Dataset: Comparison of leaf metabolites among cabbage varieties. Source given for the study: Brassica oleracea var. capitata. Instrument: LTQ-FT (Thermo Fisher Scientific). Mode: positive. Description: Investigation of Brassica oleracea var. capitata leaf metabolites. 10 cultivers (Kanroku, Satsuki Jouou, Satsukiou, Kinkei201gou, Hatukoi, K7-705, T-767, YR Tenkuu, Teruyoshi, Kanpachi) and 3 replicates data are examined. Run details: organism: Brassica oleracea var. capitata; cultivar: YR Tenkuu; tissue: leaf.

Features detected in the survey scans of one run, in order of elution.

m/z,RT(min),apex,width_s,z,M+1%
610.273,0.90,2.8e4,11,1,10
235.176,0.90,2.2e4,9,1,24
269.947,0.90,1.1e4,9,-,-
1102.619,0.90,8.7e3,22,-,-
818.898,0.90,8.0e3,14,-,-
267.946,0.90,5.5e3,12,-,-
818.369,0.90,4.1e3,14,-,-
1233.550,0.90,3.9e3,29,-,-
265.954,0.92,4.5e4,12,-,-
610.261,0.92,3.3e4,16,1,11
380.032,0.92,2.2e4,40,-,-
1115.558,0.92,1.9e4,12,-,-
1104.708,0.92,1.1e4,21,-,-
1495.787,0.92,7.7e3,9,-,-
608.275,0.92,7.6e3,11,-,-
308.977,0.92,6.5e3,12,-,-
642.275,0.92,3.6e3,19,-,-
625.251,0.92,3.3e3,14,-,-
1217.637,0.92,2.8e3,16,-,-
1126.620,0.92,2.5e3,31,-,-
1114.985,0.92,2.0e3,16,-,-
609.238,0.95,4.4e4,6,1,22
235.183,0.95,3.3e4,8,-,-
1360.764,0.95,3.1e4,12,2,138
834.410,0.95,2.0e4,6,2,87
1123.719,0.95,1.9e4,46,-,-
309.986,0.95,1.1e4,12,-,-
1116.058,0.95,1.0e4,11,-,-
579.271,0.95,9.9e3,17,-,-
1080.891,0.95,8.8e3,11,3,98
829.390,0.95,7.7e3,22,-,-
657.266,0.95,7.0e3,24,-,-
1101.557,0.95,6.6e3,22,-,-
609.220,0.95,6.3e3,14,-,-
822.412,0.95,5.8e3,14,-,-
611.301,0.95,5.2e3,19,-,-
223.510,0.95,4.5e3,14,-,-
844.459,0.95,4.2e3,46,-,-
265.955,0.98,1.7e4,10,-,-
308.004,1.03,3.0e4,12,-,-
1280.559,1.03,5.7e3,27,-,-
610.318,1.03,2.8e3,24,-,-
1125.764,1.06,2.2e3,24,-,-
308.998,1.09,2.9e3,19,-,-
235.179,1.16,4.3e4,13,-,-
235.176,1.16,2.6e4,13,1,16
811.902,1.16,1.3e4,29,-,-
1495.776,1.16,1.1e4,10,-,-
269.948,1.16,7.7e3,20,-,-
818.396,1.16,7.3e3,25,-,-
1103.622,1.16,6.7e3,11,-,-
223.507,1.16,6.2e3,30,-,-
378.027,1.16,6.1e3,26,-,-
812.404,1.16,4.9e3,29,-,-
818.872,1.16,4.0e3,27,-,-
311.006,1.16,3.7e3,31,-,-
309.004,1.19,3.9e4,29,-,-
311.001,1.19,3.9e4,8,-,-
1125.726,1.19,3.7e3,32,-,-
308.005,1.22,2.4e4,10,-,-
381.036,1.22,2.8e3,18,-,-
1217.459,1.25,3.9e3,17,-,-
642.275,1.25,2.5e3,11,-,-
810.980,1.25,2.1e3,36,-,-
1118.656,1.25,1.6e3,13,-,-
376.039,1.27,4.3e4,9,-,-
309.986,1.27,4.1e3,24,-,-
1122.555,1.27,2.0e3,22,-,-
609.197,1.27,1.3e3,15,-,-
236.184,1.30,2.3e4,10,-,-
310.007,1.30,2.4e3,13,-,-
1122.430,1.30,1.6e3,13,-,-
1139.702,1.35,3.0e3,13,-,-
312.998,1.38,1.0e4,13,-,-
1103.639,1.38,2.2e3,17,-,-
1123.797,1.41,3.1e3,34,-,-
1218.522,1.41,2.5e3,26,-,-
984.311,1.44,3.4e3,31,-,-
267.951,1.47,2.6e4,16,-,-
1279.559,1.47,2.7e3,50,1,101
609.210,1.47,1.6e3,26,-,-
810.302,1.47,1.3e3,18,-,-
540.613,1.49,1.6e4,18,3,100
1101.633,1.49,1.5e4,35,-,-
810.341,1.49,1.4e4,23,-,-
380.032,1.49,1.4e4,33,-,-
1362.768,1.49,9.1e3,10,-,-
307.989,1.49,8.6e3,10,-,-
309.986,1.49,5.7e3,13,-,-
308.977,1.49,5.1e3,15,-,-
610.241,1.49,4.3e3,21,-,-
1114.523,1.49,4.2e3,18,-,-
309.008,1.49,4.1e3,44,-,-
311.006,1.49,3.8e3,13,-,-
1124.799,1.49,3.7e3,18,-,-
223.504,1.49,2.8e3,13,-,-
818.376,1.49,2.7e3,20,-,-
1101.811,1.49,2.0e3,11,-,-
609.180,1.49,1.8e3,15,-,-
1219.524,1.49,1.5e3,19,-,-
267.951,1.57,1.4e4,6,-,-
812.920,1.60,2.6e3,13,-,-
267.951,1.65,1.7e4,9,-,-
308.007,1.65,6.9e3,11,-,-
1217.463,1.65,3.5e3,13,-,-
1139.589,1.65,2.0e3,15,-,-
376.038,1.68,4.4e4,7,-,-
1363.271,1.68,2.5e3,15,-,-
1217.606,1.74,3.0e3,41,-,-
811.941,1.74,2.2e3,36,-,-
1118.647,1.74,2.0e3,19,-,-
312.998,1.81,1.0e4,8,-,-
265.952,1.81,6.0e3,26,-,-
818.369,1.81,5.1e3,24,-,-
1125.762,1.81,3.9e3,24,-,-
311.006,1.81,3.1e3,21,-,-
819.400,1.81,2.3e3,23,-,-
309.004,1.84,3.5e4,9,-,-
307.989,1.84,5.6e3,18,-,-
1125.724,1.84,3.9e3,16,-,-
309.986,1.93,4.3e3,13,-,-
611.276,1.93,3.0e3,48,-,-
1119.660,1.93,2.2e3,11,-,-
380.032,1.95,1.7e4,17,1,23
308.004,2.00,3.8e4,18,-,-
267.951,2.00,3.5e4,19,-,-
1115.556,2.00,2.0e4,16,-,-
811.439,2.00,1.3e4,11,-,-
1080.555,2.00,1.1e4,14,-,-
1120.730,2.00,9.4e3,24,-,-
609.230,2.00,8.8e3,13,-,-
308.978,2.00,5.7e3,9,1,32
1218.519,2.00,5.7e3,14,-,-
376.043,2.00,5.7e3,26,-,-
810.829,2.00,4.0e3,19,-,-
810.475,2.00,3.9e3,18,-,-
223.507,2.00,3.7e3,36,-,-
1217.466,2.00,3.5e3,26,-,-
821.891,2.00,3.2e3,34,-,-
834.363,2.00,2.8e3,13,-,-
376.046,2.00,2.8e3,20,-,-
640.287,2.00,2.3e3,8,-,-
818.881,2.00,2.2e3,15,-,-
540.612,2.03,1.9e4,14,3,61
810.341,2.03,1.5e4,11,2,100
810.455,2.03,1.5e4,20,-,-
269.948,2.03,8.7e3,13,-,-
1102.636,2.03,8.1e3,29,1,67
307.989,2.03,7.7e3,13,-,-
579.270,2.03,6.8e3,28,1,46
266.957,2.03,3.0e3,18,-,-
1102.560,2.03,1.8e3,27,-,-
267.951,2.05,3.3e4,7,-,-
380.032,2.05,1.5e4,11,1,26
811.901,2.05,1.1e4,13,-,-
309.986,2.05,5.5e3,5,-,-
818.898,2.05,4.8e3,31,-,-
1217.641,2.05,3.1e3,42,-,-
1122.547,2.05,3.1e3,9,-,-
609.221,2.05,3.1e3,18,-,-
1114.987,2.08,2.4e3,13,-,-
265.956,2.17,1.8e3,10,-,-
607.242,2.21,1.5e3,19,-,-
821.859,2.24,2.1e3,7,-,-
1218.457,2.27,2.0e3,19,-,-
310.008,2.30,1.8e3,18,-,-
812.404,2.33,1.7e3,18,-,-
1419.193,2.36,3.3e3,13,-,-
1126.611,2.36,2.8e3,11,-,-
1253.537,2.36,2.0e3,16,-,-
380.022,2.36,1.9e3,20,-,-
267.951,2.39,2.3e4,34,-,-
312.998,2.39,9.9e3,8,-,-
1217.608,2.39,2.5e3,24,-,-
812.919,2.39,2.3e3,18,-,-
223.501,2.39,2.2e3,19,-,-
811.962,2.39,1.3e3,13,-,-
1124.722,2.43,1.1e4,88,-,-
1217.476,2.43,3.0e3,47,-,-
378.028,2.43,2.5e3,13,-,-
1233.552,2.43,2.5e3,39,-,-
818.396,2.49,3.7e3,7,-,-
267.951,2.52,3.8e4,9,-,-
1361.263,2.52,3.6e4,7,-,-
811.376,2.52,3.5e4,7,1,8
818.915,2.52,3.3e4,13,-,-
540.612,2.52,2.7e4,8,-,-
235.176,2.52,2.6e4,28,-,-
311.992,2.52,1.8e4,18,-,-
311.988,2.52,1.5e4,7,-,-
819.416,2.52,1.5e4,7,-,-
1102.619,2.52,1.4e4,9,-,-
540.946,2.52,1.2e4,13,-,-
834.911,2.52,1.2e4,7,-,-
811.440,2.52,1.1e4,15,-,-
1362.767,2.52,1.0e4,7,-,-
1080.887,2.52,9.7e3,13,-,-
811.459,2.52,8.1e3,8,-,-
269.948,2.52,7.3e3,7,-,-
310.994,2.52,7.2e3,13,-,-
611.263,2.52,6.1e3,36,-,-
1280.555,2.52,5.6e3,8,-,-
265.948,2.52,5.2e3,8,-,-
1265.541,2.52,4.7e3,8,-,-
1114.987,2.52,4.0e3,5,-,-
1101.559,2.52,3.4e3,24,-,-
609.209,2.52,3.3e3,9,-,-
1124.803,2.52,2.7e3,13,-,-
1119.658,2.52,2.7e3,26,-,-
309.894,2.52,2.5e3,16,-,-
1123.718,2.57,1.5e4,79,-,-
1123.535,2.57,6.4e3,21,-,-
269.949,2.57,3.8e3,13,-,-
609.220,2.57,2.7e3,30,-,-
611.268,2.57,2.0e3,12,-,-
378.041,2.60,3.9e3,10,-,-
308.009,2.65,1.8e3,8,-,-
1217.518,2.68,3.0e3,15,-,-
237.187,2.68,1.4e3,15,-,-
611.311,2.68,1.4e3,10,-,-
829.390,2.74,4.7e3,18,-,-
223.504,2.77,2.1e3,20,-,-
821.891,2.77,1.8e3,23,-,-
235.179,2.80,3.2e4,10,-,-
810.978,2.80,2.4e3,35,-,-
378.028,2.80,2.3e3,23,-,-
1124.798,2.80,2.2e3,25,-,-
1102.559,2.80,2.1e3,38,-,-
609.269,2.83,4.0e4,13,-,-
265.954,2.83,3.2e4,19,-,-
267.951,2.83,2.7e4,17,-,-
223.510,2.83,4.6e3,17,-,-
835.411,2.83,4.5e3,41,-,-
611.300,2.83,4.4e3,18,-,-
1217.464,2.83,4.1e3,26,-,-
811.943,2.83,3.8e3,21,-,-
984.312,2.83,3.7e3,12,-,-
309.008,2.83,2.8e3,33,-,-
819.918,2.83,2.8e3,12,-,-
1139.583,2.83,2.5e3,36,-,-
1124.721,2.87,1.0e4,22,-,-
1125.545,2.93,4.7e3,20,-,-
308.998,2.99,2.5e3,19,-,-
1122.551,2.99,2.2e3,47,-,-
376.033,3.05,5.1e3,13,-,-
611.275,3.05,3.1e3,30,-,-
609.178,3.05,2.1e3,11,-,-
986.313,3.09,2.6e3,11,-,-
310.002,3.12,2.4e4,9,-,-
235.183,3.12,2.1e4,8,-,-
810.339,3.12,1.3e4,28,2,81
312.998,3.12,1.3e4,16,-,-
540.947,3.12,1.1e4,17,-,-
377.041,3.12,9.8e3,25,-,-
312.000,3.12,7.0e3,15,-,-
309.986,3.12,5.5e3,18,-,-
1125.603,3.15,3.9e3,19,-,-
381.035,3.15,3.1e3,10,-,-
311.001,3.21,4.4e4,17,-,-
267.951,3.21,3.2e4,23,-,-
265.954,3.21,3.2e4,13,-,-
811.401,3.21,3.0e4,7,-,-
811.376,3.21,2.7e4,7,-,-
311.992,3.21,1.9e4,11,-,-
1101.617,3.21,1.4e4,28,-,-
1495.779,3.21,1.2e4,11,-,-
1362.769,3.21,8.9e3,13,-,-
313.992,3.21,8.8e3,10,-,-
1102.771,3.21,7.8e3,7,-,-
818.396,3.21,7.8e3,7,2,78
308.997,3.21,7.6e3,7,-,-
310.994,3.21,7.3e3,7,-,-
269.948,3.21,6.8e3,23,-,-
267.945,3.21,4.8e3,5,-,-
1118.648,3.21,4.8e3,7,-,-
821.391,3.21,4.5e3,26,-,-
609.324,3.21,3.0e3,20,-,-
611.309,3.21,2.8e3,13,-,-
607.240,3.23,1.8e3,36,-,-
611.242,3.23,1.4e3,18,-,-
378.041,3.26,3.7e3,11,-,-
236.184,3.31,3.3e4,17,-,-
821.892,3.31,2.2e3,26,-,-
1140.733,3.31,1.6e3,16,-,-
609.220,3.34,2.4e3,10,-,-
309.986,3.40,3.4e3,13,-,-
376.046,3.40,2.7e3,29,-,-
1217.605,3.40,2.6e3,26,-,-
309.008,3.40,1.6e3,11,-,-
380.032,3.43,1.0e4,18,-,-
1337.876,3.43,4.4e3,22,-,-
1103.640,3.43,1.7e3,18,-,-
311.005,3.56,1.8e3,25,-,-
236.184,3.62,4.1e4,11,-,-
307.989,3.62,8.6e3,15,-,-
269.948,3.62,6.1e3,15,-,-
308.009,3.62,5.4e3,5,-,-
1107.709,3.62,3.4e3,10,-,-
1218.468,3.62,3.4e3,25,-,-
612.268,3.62,3.1e3,11,-,-
1361.158,3.62,2.4e3,13,-,-
1119.651,3.62,2.0e3,13,-,-
235.165,3.62,1.6e3,15,-,-
1123.716,3.65,1.6e4,13,-,-
810.341,3.65,1.4e4,9,2,88
609.229,3.65,7.1e3,7,-,-
570.826,3.65,5.1e3,19,-,-
309.986,3.65,4.6e3,20,-,-
223.512,3.65,4.3e3,46,-,-
1126.545,3.65,3.5e3,38,-,-
986.308,3.65,2.8e3,15,-,-
610.318,3.65,2.1e3,13,-,-
819.371,3.67,4.5e3,21,-,-
1217.645,3.67,2.5e3,14,-,-
611.276,3.67,2.4e3,25,-,-
236.184,3.75,3.8e4,14,-,-
380.032,3.75,1.7e4,14,1,25
1101.619,3.75,1.6e4,18,-,-
818.397,3.75,1.3e4,9,1,27
541.281,3.75,7.6e3,14,-,-
313.991,3.75,7.5e3,12,-,-
267.946,3.75,4.4e3,9,-,-
1118.645,3.75,2.8e3,21,-,-
380.022,3.75,2.6e3,17,-,-
308.004,3.77,4.1e4,19,-,-
267.951,3.77,3.8e4,17,-,-
540.612,3.77,2.5e4,9,-,-
1362.764,3.77,1.2e4,9,-,-
1120.729,3.77,9.5e3,22,-,-
223.513,3.77,8.2e3,12,-,-
308.997,3.77,8.0e3,14,-,-
269.948,3.77,7.3e3,23,-,-
810.475,3.77,7.0e3,16,-,-
818.368,3.77,7.0e3,9,-,-
812.920,3.77,5.5e3,21,-,-
811.941,3.77,3.4e3,27,-,-
236.184,3.80,2.2e4,10,-,-
550.828,3.80,2.9e3,17,-,-
380.032,3.83,1.7e4,12,-,-
819.915,3.83,5.2e3,16,-,-
1123.796,3.83,3.7e3,25,-,-
1125.763,3.83,3.6e3,26,-,-
1116.560,3.83,2.4e3,14,-,-
1337.876,3.91,3.1e3,14,-,-
812.405,3.98,5.7e3,15,-,-
829.390,3.98,4.8e3,12,-,-
311.004,3.98,3.2e3,12,-,-
1123.825,3.98,2.4e3,9,-,-
267.950,4.00,3.1e4,12,-,-
611.300,4.00,4.1e3,7,-,-
1123.050,4.00,2.7e3,9,-,-
308.977,4.06,7.6e3,16,-,-
308.009,4.09,3.3e3,14,-,-
235.176,4.11,3.3e4,15,1,24
311.988,4.11,2.6e4,6,1,11
1114.552,4.11,2.5e4,10,2,130
311.992,4.11,2.5e4,10,-,-
834.408,4.11,2.4e4,8,2,97
269.948,4.11,2.3e4,6,-,-
641.271,4.11,2.1e4,12,1,28
821.909,4.11,2.0e4,15,-,-
608.274,4.11,1.4e4,6,-,-
1080.554,4.11,1.4e4,6,-,-
818.396,4.11,1.3e4,14,-,-
818.370,4.11,1.1e4,6,2,68
265.952,4.11,1.1e4,17,-,-
1336.874,4.11,1.1e4,43,-,-
1081.222,4.11,1.0e4,11,-,-
579.270,4.11,9.8e3,10,-,-
834.365,4.11,8.4e3,9,-,-
223.512,4.11,7.7e3,6,-,-
378.026,4.11,7.7e3,12,-,-
309.986,4.11,6.6e3,10,-,-
1124.537,4.11,5.7e3,49,-,-
1217.607,4.11,5.1e3,28,-,-
236.177,4.11,4.3e3,33,-,-
380.032,4.14,2.4e4,14,-,-
810.956,4.14,1.6e4,9,2,58
1495.790,4.14,1.0e4,23,-,-
1362.766,4.14,9.8e3,10,-,-
811.503,4.26,4.1e3,16,-,-
1123.796,4.26,3.2e3,7,-,-
810.436,4.37,4.2e4,16,2,84
267.951,4.37,4.2e4,13,-,-
609.238,4.37,3.3e4,32,-,-
810.840,4.37,2.2e4,16,-,-
312.999,4.37,2.0e4,9,-,-
1123.718,4.37,1.8e4,38,-,-
641.271,4.37,1.6e4,17,-,-
1102.637,4.37,1.2e4,22,1,32
307.989,4.37,1.1e4,11,-,-
309.986,4.37,1.1e4,16,-,-
811.342,4.37,9.3e3,17,-,-
265.956,4.37,5.5e3,14,-,-
829.392,4.37,5.0e3,37,-,-
381.036,4.37,4.8e3,14,-,-
1101.559,4.37,4.3e3,42,-,-
611.310,4.37,3.3e3,21,-,-
818.414,4.40,4.2e4,16,-,-
1361.765,4.40,3.9e4,14,-,-
